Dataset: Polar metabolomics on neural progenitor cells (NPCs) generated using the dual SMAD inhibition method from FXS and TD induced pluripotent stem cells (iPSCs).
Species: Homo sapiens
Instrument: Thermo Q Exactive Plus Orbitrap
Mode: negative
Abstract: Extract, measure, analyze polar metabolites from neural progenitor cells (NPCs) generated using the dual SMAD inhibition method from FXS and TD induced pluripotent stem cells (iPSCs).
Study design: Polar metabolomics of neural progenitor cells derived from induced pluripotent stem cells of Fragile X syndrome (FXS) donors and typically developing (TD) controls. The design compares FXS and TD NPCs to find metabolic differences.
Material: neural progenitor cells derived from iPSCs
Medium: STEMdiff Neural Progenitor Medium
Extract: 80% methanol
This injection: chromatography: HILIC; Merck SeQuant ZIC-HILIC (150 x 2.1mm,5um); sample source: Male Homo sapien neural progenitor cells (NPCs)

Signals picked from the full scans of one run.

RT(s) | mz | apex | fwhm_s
367 | 208.062 | 1.8e5 | 10
367 | 122.966 | 1.6e5 | 9
367 | 252.089 | 1.4e5 | 11
368 | 76.969 | 1.1e6 | 53
370 | 108.995 | 6.0e5 | 14
370 | 93.019 | 1.6e5 | 11
370 | 199.081 | 1.6e5 | 14
370 | 178.081 | 1.5e5 | 14
371 | 117.020 | 9.3e5 | 10
371 | 162.030 | 6.1e5 | 31
371 | 199.062 | 5.6e5 | 53
371 | 118.003 | 5.5e5 | 24
371 | 123.030 | 4.3e5 | 30
371 | 158.054 | 4.1e5 | 16
371 | 212.057 | 4.0e5 | 26
371 | 141.029 | 3.7e5 | 17
371 | 155.045 | 3.4e5 | 48
371 | 194.056 | 3.3e5 | 13
371 | 206.068 | 3.3e5 | 19
371 | 219.088 | 3.3e5 | 36
371 | 220.084 | 3.3e5 | 9
371 | 215.068 | 3.1e5 | 53
371 | 129.029 | 3.0e5 | 14
371 | 137.054 | 3.0e5 | 47
371 | 186.041 | 3.0e5 | 17
371 | 149.082 | 2.9e5 | 43
371 | 179.093 | 2.6e5 | 6
371 | 181.072 | 2.4e5 | 31
371 | 181.051 | 2.4e5 | 14
371 | 214.109 | 2.3e5 | 43
371 | 167.045 | 2.3e5 | 13
371 | 215.105 | 2.2e5 | 13
371 | 154.025 | 2.2e5 | 9
371 | 163.050 | 2.1e5 | 6
371 | 197.057 | 2.1e5 | 14
371 | 207.052 | 2.1e5 | 23
371 | 141.020 | 2.0e5 | 14
371 | 148.070 | 2.0e5 | 20
371 | 156.041 | 2.0e5 | 21
371 | 199.098 | 2.0e5 | 30
371 | 93.027 | 2.0e5 | 43
371 | 201.041 | 1.9e5 | 11
371 | 163.069 | 1.9e5 | 11
371 | 148.014 | 1.9e5 | 6
371 | 188.065 | 1.8e5 | 21
371 | 171.030 | 1.8e5 | 26
371 | 192.041 | 1.7e5 | 53
371 | 110.071 | 1.7e5 | 23
371 | 101.034 | 1.7e5 | 23
371 | 301.024 | 1.7e5 | 13
371 | 176.093 | 1.6e5 | 16
371 | 192.052 | 1.6e5 | 11
371 | 203.076 | 1.6e5 | 7
371 | 163.025 | 1.5e5 | 13
371 | 103.029 | 1.4e5 | 20
371 | 160.087 | 1.4e5 | 7
371 | 175.098 | 1.4e5 | 7
371 | 145.014 | 1.4e5 | 7
373 | 157.024 | 3.2e5 | 11
373 | 243.063 | 1.9e5 | 12
373 | 279.164 | 1.5e5 | 83
373 | 198.041 | 1.3e5 | 10
374 | 117.019 | 7.8e5 | 6
374 | 173.957 | 1.6e5 | 11
374 | 165.066 | 1.5e5 | 19
374 | 94.037 | 1.5e5 | 10
376 | 151.025 | 3.4e5 | 17
380 | 192.033 | 5.6e5 | 24
380 | 107.049 | 3.5e5 | 103
380 | 122.966 | 2.0e5 | 26
380 | 372.971 | 4.0e5 | 17
381 | 74.992 | 2.3e5 | 34
381 | 143.070 | 1.7e5 | 11
381 | 78.958 | 1.3e5 | 16
381 | 371.975 | 1.3e5 | 16
383 | 294.994 | 5.0e5 | 16
384 | 164.082 | 8.1e5 | 68
384 | 144.019 | 3.6e5 | 30
384 | 100.998 | 3.6e5 | 6
384 | 108.044 | 2.5e5 | 85
384 | 176.065 | 2.1e5 | 50
384 | 131.060 | 2.1e5 | 19
384 | 119.048 | 2.0e5 | 30
384 | 215.104 | 2.0e5 | 23
384 | 195.052 | 1.9e5 | 53
384 | 228.932 | 1.7e5 | 33
384 | 160.087 | 1.5e5 | 7
384 | 217.109 | 1.3e5 | 11
386 | 117.019 | 1.0e6 | 7
386 | 148.062 | 5.9e5 | 21
386 | 152.995 | 4.8e5 | 14
386 | 136.014 | 4.5e5 | 10
386 | 244.084 | 4.4e5 | 4
386 | 131.043 | 3.9e5 | 7
386 | 106.043 | 3.3e5 | 11
386 | 119.043 | 2.8e5 | 48
386 | 189.089 | 2.6e5 | 11
386 | 163.050 | 2.4e5 | 6
386 | 107.060 | 2.4e5 | 68
386 | 188.082 | 2.4e5 | 13
386 | 190.081 | 2.3e5 | 50
386 | 139.061 | 2.3e5 | 58
386 | 148.070 | 1.9e5 | 6
386 | 209.067 | 1.9e5 | 21
386 | 143.081 | 1.7e5 | 21
386 | 129.045 | 1.6e5 | 11
386 | 224.058 | 1.6e5 | 9
386 | 312.122 | 1.3e5 | 13
386 | 206.046 | 1.3e5 | 20
386 | 229.092 | 1.3e5 | 4
387 | 162.959 | 3.4e5 | 46
388 | 173.056 | 2.5e5 | 21
390 | 117.019 | 7.8e5 | 7
390 | 298.914 | 2.1e5 | 36
390 | 102.018 | 1.9e5 | 33
390 | 156.041 | 1.8e5 | 13
390 | 130.050 | 1.2e5 | 10
391 | 119.035 | 3.9e5 | 26
391 | 168.040 | 3.6e5 | 63
391 | 129.029 | 2.9e5 | 21
391 | 106.036 | 2.6e5 | 13
391 | 127.014 | 2.2e5 | 16
391 | 106.043 | 2.0e5 | 11
391 | 204.052 | 2.0e5 | 27
391 | 181.051 | 1.8e5 | 6
391 | 121.003 | 1.8e5 | 14
391 | 167.045 | 1.8e5 | 7
391 | 188.065 | 1.7e5 | 6
391 | 186.041 | 1.7e5 | 18
391 | 148.014 | 1.5e5 | 9
391 | 208.062 | 1.4e5 | 6
391 | 171.030 | 1.4e5 | 7
391 | 232.120 | 1.3e5 | 7
394 | 169.097 | 2.1e5 | 84
394 | 103.039 | 1.3e5 | 10
394 | 78.958 | 1.2e5 | 7
396 | 172.046 | 1.9e5 | 13
397 | 251.101 | 2.8e5 | 8
397 | 85.003 | 1.5e5 | 10
398 | 117.019 | 6.4e5 | 8
398 | 221.068 | 2.4e5 | 6
398 | 207.052 | 2.1e5 | 6
398 | 192.088 | 1.7e5 | 8
398 | 185.111 | 1.6e5 | 8
398 | 96.019 | 1.5e5 | 16
398 | 174.954 | 1.5e5 | 38
398 | 175.025 | 1.5e5 | 7
398 | 196.072 | 1.4e5 | 11
398 | 236.005 | 1.4e5 | 15
398 | 376.119 | 1.3e5 | 21
399 | 317.100 | 1.8e5 | 11
400 | 109.003 | 3.6e5 | 14
400 | 100.998 | 2.0e5 | 8
400 | 212.075 | 1.7e5 | 57
400 | 154.025 | 1.6e5 | 7
400 | 181.051 | 1.5e5 | 7
400 | 175.098 | 1.5e5 | 8
400 | 142.050 | 1.5e5 | 8
400 | 171.030 | 1.4e5 | 6
400 | 174.030 | 1.4e5 | 7
400 | 101.034 | 1.4e5 | 8
400 | 201.041 | 1.3e5 | 8
400 | 288.022 | 1.2e5 | 11
401 | 254.015 | 5.6e5 | 44
401 | 317.112 | 1.6e5 | 13
401 | 143.070 | 1.6e5 | 17
403 | 140.985 | 2.6e5 | 43
403 | 157.086 | 1.8e5 | 18
403 | 171.102 | 1.7e5 | 60
404 | 151.060 | 7.1e5 | 16
404 | 391.155 | 1.6e5 | 13
404 | 164.071 | 1.3e5 | 8
405 | 354.032 | 7.0e5 | 10
405 | 96.976 | 3.3e5 | 137
405 | 405.105 | 2.8e5 | 10
405 | 105.018 | 2.7e5 | 20
405 | 198.954 | 2.3e5 | 76
405 | 354.083 | 1.9e5 | 11
405 | 103.039 | 1.6e5 | 10
405 | 347.026 | 1.5e5 | 40
405 | 126.055 | 1.4e5 | 6
405 | 145.013 | 1.3e5 | 9
407 | 242.041 | 4.3e5 | 16
407 | 137.060 | 3.0e5 | 329
407 | 162.041 | 1.5e5 | 9
407 | 182.963 | 1.5e5 | 16
407 | 125.054 | 1.3e5 | 8
407 | 222.044 | 2.2e5 | 21
408 | 154.946 | 4.7e5 | 64
408 | 308.013 | 1.6e5 | 17
408 | 218.022 | 1.5e5 | 8
408 | 372.094 | 1.3e5 | 11
411 | 257.079 | 2.9e5 | 3
411 | 220.084 | 2.9e5 | 5
411 | 106.036 | 2.7e5 | 21
411 | 170.071 | 2.1e5 | 16
411 | 175.025 | 2.1e5 | 9
411 | 192.088 | 2.0e5 | 6
411 | 181.051 | 2.0e5 | 19
411 | 188.082 | 1.6e5 | 9
411 | 223.083 | 1.5e5 | 7
411 | 135.970 | 1.4e5 | 13
411 | 178.081 | 1.3e5 | 6
413 | 170.996 | 1.0e6 | 19
413 | 173.957 | 2.2e5 | 37
414 | 100.984 | 4.6e5 | 94
415 | 162.959 | 3.5e5 | 27
417 | 131.060 | 1.9e5 | 6
417 | 226.093 | 1.4e5 | 4
417 | 195.088 | 1.4e5 | 7
417 | 185.111 | 1.4e5 | 6
417 | 180.957 | 1.3e5 | 13
418 | 90.970 | 2.8e5 | 76
418 | 103.998 | 2.0e5 | 54
418 | 199.081 | 1.4e5 | 17
418 | 215.105 | 1.3e5 | 9
418 | 126.066 | 1.3e5 | 6
420 | 220.084 | 3.0e5 | 3
420 | 102.055 | 2.1e5 | 54
420 | 143.070 | 1.7e5 | 11
420 | 166.025 | 1.6e5 | 7
420 | 140.965 | 1.4e5 | 10
420 | 160.087 | 1.3e5 | 6
420 | 126.055 | 1.2e5 | 13
421 | 348.087 | 4.2e5 | 9
421 | 74.992 | 2.3e5 | 38
421 | 124.047 | 1.7e5 | 53
421 | 192.041 | 1.5e5 | 7
423 | 91.039 | 1.9e5 | 36
423 | 171.102 | 1.7e5 | 11
423 | 122.966 | 1.7e5 | 19
423 | 212.075 | 1.6e5 | 9
423 | 228.932 | 1.4e5 | 23
424 | 95.979 | 4.7e5 | 174
424 | 87.019 | 1.5e5 | 7
424 | 222.098 | 1.3e5 | 6
426 | 361.008 | 4.3e5 | 13
427 | 283.030 | 4.7e5 | 13
427 | 113.023 | 4.4e5 | 16
427 | 94.037 | 1.8e5 | 44
427 | 88.003 | 1.3e5 | 16
427 | 360.011 | 1.2e5 | 11
428 | 98.035 | 9.3e5 | 11
428 | 133.059 | 9.3e5 | 50
428 | 367.106 | 9.3e5 | 10
428 | 76.003 | 8.4e5 | 14
428 | 177.041 | 7.6e5 | 21
428 | 84.019 | 5.6e5 | 19
428 | 76.987 | 4.9e5 | 26
428 | 100.003 | 4.7e5 | 20
428 | 79.029 | 4.7e5 | 24
428 | 124.014 | 4.5e5 | 11
428 | 207.088 | 4.5e5 | 36
428 | 180.041 | 4.3e5 | 11
428 | 129.029 | 4.2e5 | 14
428 | 72.992 | 4.2e5 | 16
428 | 164.065 | 3.9e5 | 20
428 | 85.003 | 3.3e5 | 20
428 | 139.061 | 3.3e5 | 19
428 | 122.054 | 2.9e5 | 19
428 | 122.024 | 2.9e5 | 21
428 | 132.029 | 2.9e5 | 16
428 | 151.070 | 2.8e5 | 43
428 | 72.008 | 2.7e5 | 31
428 | 195.052 | 2.6e5 | 24
428 | 189.089 | 2.6e5 | 27
428 | 112.003 | 2.6e5 | 16
428 | 102.018 | 2.5e5 | 44
428 | 73.015 | 2.5e5 | 23
428 | 142.061 | 2.3e5 | 14
428 | 366.109 | 2.3e5 | 10
428 | 174.030 | 2.2e5 | 20
428 | 190.081 | 2.1e5 | 24
428 | 166.025 | 2.1e5 | 17
428 | 167.045 | 2.1e5 | 27
428 | 96.019 | 2.1e5 | 11
428 | 157.086 | 1.9e5 | 9
428 | 236.079 | 1.7e5 | 9
428 | 174.086 | 1.5e5 | 7
428 | 205.109 | 1.5e5 | 16
429 | 379.069 | 1.3e5 | 16
429 | 282.034 | 1.3e5 | 13
430 | 327.057 | 8.6e5 | 16
430 | 153.016 | 2.6e5 | 13
430 | 315.094 | 2.0e5 | 9
430 | 383.114 | 1.5e5 | 11
431 | 104.024 | 9.3e5 | 11
431 | 232.084 | 7.2e5 | 6
431 | 243.100 | 7.1e5 | 9
431 | 142.040 | 6.9e5 | 46
431 | 239.105 | 6.9e5 | 7
431 | 109.003 | 6.8e5 | 10
431 | 153.030 | 6.7e5 | 13
431 | 149.035 | 6.6e5 | 33
431 | 226.073 | 6.1e5 | 6
431 | 189.041 | 5.4e5 | 13
431 | 219.088 | 5.3e5 | 21
431 | 180.077 | 5.2e5 | 46
431 | 168.040 | 5.1e5 | 27
431 | 100.998 | 5.0e5 | 9
431 | 141.029 | 5.0e5 | 34
431 | 257.116 | 4.8e5 | 6
431 | 126.030 | 4.6e5 | 20
431 | 155.045 | 4.6e5 | 36
431 | 178.072 | 4.5e5 | 21
431 | 220.083 | 4.4e5 | 3
431 | 223.073 | 4.4e5 | 7
431 | 174.041 | 4.0e5 | 14
431 | 139.014 | 3.9e5 | 20
431 | 176.065 | 3.7e5 | 14
431 | 106.044 | 3.7e5 | 10
431 | 123.066 | 3.6e5 | 31
431 | 160.070 | 3.6e5 | 40
431 | 127.014 | 3.6e5 | 19
431 | 187.098 | 3.5e5 | 13
431 | 134.054 | 3.5e5 | 11
431 | 192.088 | 3.4e5 | 21
431 | 231.100 | 3.3e5 | 6
431 | 194.056 | 3.3e5 | 21
431 | 221.068 | 3.2e5 | 5
431 | 154.025 | 3.2e5 | 10
431 | 266.116 | 3.2e5 | 15
431 | 92.013 | 3.1e5 | 21
431 | 163.050 | 3.0e5 | 17
431 | 186.067 | 3.0e5 | 19
431 | 214.109 | 2.8e5 | 37
431 | 296.127 | 2.7e5 | 3
431 | 170.071 | 2.6e5 | 17
431 | 199.081 | 2.6e5 | 9
431 | 273.111 | 2.6e5 | 11
431 | 85.039 | 2.6e5 | 9
431 | 188.046 | 2.5e5 | 9
431 | 186.041 | 2.5e5 | 21
431 | 221.104 | 2.3e5 | 6
431 | 199.098 | 2.2e5 | 44
431 | 244.120 | 2.2e5 | 10
431 | 235.083 | 2.1e5 | 10
431 | 93.019 | 2.1e5 | 6
431 | 163.025 | 2.1e5 | 7
431 | 145.059 | 2.1e5 | 14
431 | 110.071 | 2.0e5 | 30
431 | 265.085 | 2.0e5 | 7
431 | 283.095 | 2.0e5 | 10
431 | 162.041 | 1.9e5 | 10
431 | 224.068 | 1.9e5 | 4
431 | 160.087 | 1.8e5 | 7
431 | 165.066 | 1.8e5 | 14
431 | 233.104 | 1.7e5 | 10
431 | 263.105 | 1.7e5 | 11
431 | 226.093 | 1.4e5 | 6
431 | 265.121 | 1.4e5 | 19
431 | 280.132 | 1.4e5 | 10
431 | 130.050 | 1.3e5 | 10
431 | 305.127 | 1.3e5 | 10
431 | 171.040 | 1.3e5 | 9
431 | 221.058 | 1.3e5 | 4
431 | 258.111 | 1.3e5 | 6
433 | 322.083 | 5.2e5 | 10
433 | 334.992 | 3.0e5 | 17
433 | 149.071 | 2.5e5 | 29
433 | 290.089 | 2.4e5 | 13
433 | 101.034 | 1.9e5 | 21
433 | 238.007 | 1.9e5 | 11
433 | 308.996 | 1.4e5 | 10
433 | 279.053 | 3.6e5 | 7
434 | 190.081 | 2.1e5 | 11
434 | 219.052 | 2.0e5 | 13
434 | 293.049 | 2.0e5 | 7
434 | 171.102 | 1.8e5 | 7
434 | 180.957 | 1.6e5 | 7
434 | 278.057 | 1.5e5 | 4
437 | 192.988 | 2.0e5 | 6
437 | 78.958 | 1.4e5 | 7
437 | 255.822 | 1.4e5 | 5
438 | 167.020 | 2.8e5 | 10
438 | 124.047 | 2.1e5 | 6
438 | 157.086 | 1.9e5 | 7
438 | 257.819 | 1.4e5 | 4
440 | 195.810 | 6.2e5 | 13
440 | 135.044 | 3.7e5 | 120
440 | 168.077 | 2.6e5 | 31
440 | 260.980 | 1.5e5 | 9
440 | 258.982 | 1.4e5 | 9
440 | 270.946 | 1.1e6 | 7
440 | 272.944 | 1.1e6 | 7
441 | 117.020 | 1.1e6 | 9
441 | 160.062 | 1.1e6 | 27
441 | 174.066 | 1.0e6 | 41
441 | 211.001 | 9.0e5 | 11
441 | 197.807 | 8.9e5 | 13
441 | 94.028 | 8.5e5 | 31
441 | 169.051 | 7.3e5 | 23
441 | 155.035 | 7.1e5 | 21
441 | 199.062 | 7.0e5 | 23
441 | 241.084 | 6.6e5 | 29
441 | 255.100 | 6.2e5 | 33
441 | 229.084 | 6.0e5 | 31
441 | 172.051 | 5.5e5 | 13
441 | 143.035 | 5.5e5 | 17
441 | 115.029 | 5.2e5 | 9
